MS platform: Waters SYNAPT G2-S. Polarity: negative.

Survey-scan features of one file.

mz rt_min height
179.045 17.69 2.4e2
319.224 17.74 3.2e2
215.043 17.74 3.0e2
253.111 17.74 2.3e2
408.179 17.74 2.1e2
646.813 17.79 3.0e2
267.125 17.79 2.9e2
345.131 17.79 2.9e2
1078.889 17.79 2.8e2
613.359 17.79 2.8e2
413.222 17.79 2.4e2
300.123 17.79 2.0e2
1078.900 17.84 3.2e2
255.161 17.84 2.1e2
559.406 17.84 2.0e2
756.620 17.84 1.8e2
237.082 17.92 3.0e2
475.136 17.92 3.0e2
612.276 17.92 3.0e2
363.212 17.92 2.9e2
278.142 17.92 2.8e2
327.124 17.92 2.2e2
382.166 17.97 3.2e2
510.124 17.97 3.0e2
275.167 17.97 2.9e2
709.515 17.97 2.7e2
141.013 17.97 2.4e2
696.504 17.97 2.2e2
1088.921 18.02 3.2e2
365.189 18.02 2.5e2
527.287 18.02 2.5e2
329.229 18.02 2.4e2
226.969 18.07 3.2e2
485.327 18.07 3.1e2
439.364 18.07 2.4e2
429.271 18.07 2.3e2
265.181 18.07 2.3e2
432.849 18.07 2.3e2
741.442 18.07 2.2e2
612.355 18.07 2.2e2
